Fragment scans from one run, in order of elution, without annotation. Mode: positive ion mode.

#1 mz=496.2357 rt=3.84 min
126.022	100
133.101	29
145.101	34
147.119	24
149.136	23
155.087	24
157.098	27
159.117	48
161.134	35
175.114	40
177.131	21
185.130	23
187.146	34
197.130	23
199.150	29
208.067	35
209.127	22
211.147	25
213.164	33
215.141	19
227.146	27
227.180	20
253.192	26
319.243	30
335.239	30
337.249	40
355.261	42
462.263	40

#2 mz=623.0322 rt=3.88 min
125.991	4
287.947	5
289.942	6
290.931	4
291.935	4
329.958	4
331.953	10
333.949	5
351.961	9
353.957	5
393.971	22
395.968	4
413.978	12
415.972	14
455.986	20
457.982	6
475.994	21
477.988	34
478.984	5
540.007	100
541.008	12
558.018	34
559.021	4
623.031	92

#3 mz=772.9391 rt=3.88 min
126.023	9
325.252	2
335.237	2
337.250	8
353.247	3
355.261	7
356.266	2
460.251	6
462.266	28
463.269	8
464.266	2
478.261	16
479.264	5
480.276	100
481.279	27
482.278	9
496.271	11
497.277	4
498.284	8
499.282	2
514.283	4
516.296	3

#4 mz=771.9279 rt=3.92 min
126.022	5
253.196	7
271.203	2
307.241	9
308.245	2
317.226	3
325.252	15
326.255	4
335.236	17
336.238	4
343.263	3
353.246	22
354.251	5
371.256	5
460.250	22
461.254	7
462.262	6
463.266	2
478.260	100
479.265	33
480.270	18
481.272	5
496.271	62
497.275	20
498.276	7
514.282	39
515.285	12
516.282	4

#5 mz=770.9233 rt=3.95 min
126.022	5
253.195	6
271.205	3
307.241	9
308.244	2
317.225	3
325.251	14
326.255	4
335.236	18
336.239	5
343.265	3
353.246	22
354.251	6
371.258	5
460.250	23
461.254	8
462.262	4
478.261	100
479.264	30
480.268	14
481.267	3
496.271	61
497.274	19
498.273	6
514.282	39
515.285	11
516.284	4

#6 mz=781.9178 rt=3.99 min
126.022	6
253.191	4
307.243	6
325.252	9
335.235	9
336.241	4
353.243	11
354.251	4
371.245	3
411.244	5
460.252	9
461.248	4
478.261	58
479.267	20
480.215	3
480.272	10
481.273	5
496.270	40
497.276	12
498.260	4
498.293	4
514.281	22
515.292	8
518.255	6
536.262	100
537.270	34
538.280	16
539.265	5

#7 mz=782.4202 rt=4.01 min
253.196	6
317.221	10
335.239	12
337.252	7
353.248	12
411.264	8
460.217	9
460.254	14
462.267	10
478.148	6
478.257	41
479.260	18
480.276	24
481.282	6
496.268	25
497.279	6
498.275	8
514.281	27
515.263	7
518.259	11
519.266	8
536.177	7
536.266	100
537.260	24
538.290	24
539.274	6
552.218	7
558.262	11

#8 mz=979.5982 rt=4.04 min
225.175	7
227.139	10
307.239	8
319.247	12
320.244	7
335.243	13
337.254	29
338.255	13
355.256	9
412.283	100
413.291	37
414.287	16
428.284	11
430.241	12
430.291	46
431.299	29
448.297	19
462.269	13
464.271	10
466.324	24
467.295	7
478.246	13
479.267	9
496.272	13
514.277	10
536.269	16
558.243	14
570.229	12

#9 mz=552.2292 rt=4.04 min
105.068	10
197.130	16
217.153	11
227.177	10
237.165	11
255.173	21
256.179	14
273.183	66
274.187	17
282.030	11
291.207	10
309.220	14
319.207	21
327.231	14
337.215	37
338.222	14
355.220	24
394.234	11
412.256	10
430.256	19
432.265	12
505.181	10
515.268	11
533.289	33
534.226	11
534.277	10
536.241	15
552.232	100

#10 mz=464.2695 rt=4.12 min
123.081	30
126.022	30
133.102	41
145.100	36
147.118	50
155.086	28
159.118	48
169.102	29
171.118	25
173.134	41
177.126	25
185.128	38
187.147	83
197.132	70
199.144	35
209.133	34
211.146	27
215.144	100
223.148	32
225.162	34
227.181	30
243.142	26
255.208	34
279.213	44
319.236	30
335.234	31
337.251	39
412.282	29

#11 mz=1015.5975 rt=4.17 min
319.240	3
337.252	14
338.254	4
462.266	100
463.269	29
464.276	15
465.279	4
480.277	40
481.280	12
482.281	4
498.287	21
499.291	6
500.294	3
516.298	8
517.303	2

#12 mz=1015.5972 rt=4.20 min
319.242	3
337.251	17
338.254	5
462.266	100
463.269	29
464.273	16
465.279	3
480.276	43
481.279	12
482.283	4
498.286	22
499.289	6
516.299	8
517.304	2
538.280	4

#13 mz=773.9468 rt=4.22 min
319.242	4
337.251	17
338.253	4
462.266	100
463.270	30
464.268	10
465.267	2
480.277	41
481.280	13
482.279	4
498.287	29
499.291	8
500.292	2
516.298	10
517.305	4
538.281	5

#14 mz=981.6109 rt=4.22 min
126.023	2
319.243	3
337.251	16
338.254	4
430.293	2
462.266	100
463.269	27
464.268	9
465.270	2
480.277	33
481.280	12
482.274	3
498.289	17
499.293	6
516.299	5

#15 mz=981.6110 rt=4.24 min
319.238	4
337.252	19
338.256	4
430.292	2
462.266	100
463.269	31
464.269	9
480.276	32
481.280	9
482.282	3
498.286	15
499.288	4
516.297	4

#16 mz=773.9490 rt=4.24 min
319.241	3
337.252	16
338.253	4
462.266	100
463.269	30
464.266	10
480.277	42
481.280	12
482.280	3
498.285	24
499.291	7
500.289	2
516.297	9
517.299	3
538.281	6

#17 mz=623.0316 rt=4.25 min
248.979	4
269.936	4
287.947	4
289.942	6
290.927	5
291.940	5
331.953	10
333.952	4
351.959	8
353.953	4
393.969	21
395.967	4
413.977	12
415.975	14
455.986	17
457.983	6
475.992	19
477.989	41
478.988	4
540.006	93
541.012	12
558.017	31
559.016	4
623.032	100

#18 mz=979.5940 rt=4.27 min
319.242	3
337.252	18
338.254	5
353.246	2
428.278	3
446.289	4
462.265	100
463.269	29
464.275	11
465.273	2
465.295	2
480.276	35
481.279	10
482.277	3
498.286	17
499.290	5
516.297	5

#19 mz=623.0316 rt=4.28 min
204.973	4
269.936	4
287.948	5
289.943	7
291.937	4
331.953	13
333.948	4
351.956	8
353.952	5
373.962	5
393.970	21
413.977	12
415.971	12
455.985	21
457.985	5
475.993	19
477.989	38
478.990	4
540.006	98
541.010	12
558.015	34
559.017	4
623.030	100

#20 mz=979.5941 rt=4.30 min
319.241	3
337.252	20
338.253	5
353.246	2
428.277	3
446.289	4
462.265	100
463.269	28
464.270	11
465.282	3
480.276	33
481.278	9
482.285	3
498.287	15
499.289	4
516.294	4

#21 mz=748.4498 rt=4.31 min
307.242	2
319.237	3
325.256	3
326.253	2
335.239	3
337.251	20
338.252	5
353.243	4
428.282	5
446.288	5
462.266	100
463.269	35
464.272	14
465.272	4
480.275	34
481.282	7
482.280	4
498.289	18
499.295	4
500.279	3
516.302	7
517.301	3
520.268	2
538.280	4

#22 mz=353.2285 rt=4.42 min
111.084	5
121.093	5
131.074	6
145.104	6
147.119	7
151.076	5
157.100	4
160.124	11
172.133	6
177.104	5
185.139	5
189.129	7
191.115	4
205.157	5
211.149	5
213.173	5
227.149	6
233.144	5
237.149	5
245.158	5
251.169	5
253.120	5
271.213	5
337.224	5
351.184	7
351.225	8
351.305	5
353.232	100

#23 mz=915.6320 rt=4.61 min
158.083	3
201.165	5
227.146	4
319.241	8
337.250	29
338.253	9
339.270	5
412.207	7
412.284	100
413.228	4
413.290	26
414.298	22
415.303	7
428.315	11
429.318	4
430.294	50
431.301	13
432.312	7
446.326	5
447.334	3
448.303	19
449.316	4
464.293	4
466.315	10
467.304	3
470.283	5
472.304	13
488.269	3

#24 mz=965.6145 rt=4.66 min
319.243	3
337.251	18
338.251	5
339.252	2
412.282	100
413.285	30
414.289	4
430.294	65
431.297	15
432.294	3
448.303	23
449.298	6
464.283	47
465.284	15
466.312	22
467.310	5
482.294	6
486.264	3
504.277	4
522.286	8
523.292	3

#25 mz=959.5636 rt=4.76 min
339.265	5
464.282	100
465.284	26
466.285	9
482.293	13
483.297	3
500.305	6

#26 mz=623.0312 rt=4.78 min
125.991	4
269.933	4
287.947	4
289.943	7
290.927	5
291.942	6
311.946	3
329.960	5
331.953	14
333.949	4
351.959	8
353.959	6
373.964	5
391.974	5
393.969	23
395.965	5
413.976	17
415.970	13
455.988	22
457.988	7
475.994	22
477.988	35
478.984	6
540.006	100
541.011	13
558.016	35
559.021	4
623.033	87

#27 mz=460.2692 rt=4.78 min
123.082	19
147.119	20
161.093	18
173.095	22
173.133	26
175.111	21
185.130	26
189.089	19
195.119	27
197.135	35
199.142	22
207.100	25
213.129	26
215.143	22
243.140	20
255.165	34
267.172	20
293.227	23
301.181	18
311.235	56
321.218	100
331.203	22
333.225	30
339.229	51
349.214	57
350.223	22
351.232	25
367.226	22

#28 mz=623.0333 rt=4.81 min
125.992	4
269.938	4
287.949	6
289.944	8
290.927	5
291.939	5
309.954	4
311.944	6
329.955	5
331.954	12
333.943	4
351.960	8
352.949	4
353.957	5
391.970	4
393.970	22
395.971	4
413.974	12
415.971	14
455.991	22
457.981	6
475.992	22
477.989	36
478.986	6
540.006	100
541.010	12
558.018	33
623.032	87

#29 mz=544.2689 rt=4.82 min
150.143	2
159.066	1
169.100	1
175.108	1
193.123	2
227.151	2
242.009	3
251.097	1
253.137	1
253.192	2
277.217	1
293.240	1
307.256	1
321.171	1
321.248	2
349.289	1
357.082	1
411.325	2
444.311	1
471.245	2
482.268	1
505.264	2
524.242	2
526.265	4
527.248	1
538.237	5
542.283	3
544.270	100

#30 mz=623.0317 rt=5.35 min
204.975	5
269.941	6
287.947	7
289.946	10
290.923	4
291.942	6
329.957	5
331.955	14
333.938	5
349.966	6
351.958	8
353.954	6
373.968	5
391.973	5
393.969	25
395.970	4
413.973	22
415.975	15
455.989	23
457.982	9
475.993	29
476.998	4
477.990	43
540.007	100
541.008	13
558.015	39
559.024	6
623.032	91

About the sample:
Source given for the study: animalia
Mass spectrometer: maXis
Preparation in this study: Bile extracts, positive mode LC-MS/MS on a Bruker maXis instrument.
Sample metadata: material: gallbladder; method: positive mode LC-MS/MS, maXis
Title: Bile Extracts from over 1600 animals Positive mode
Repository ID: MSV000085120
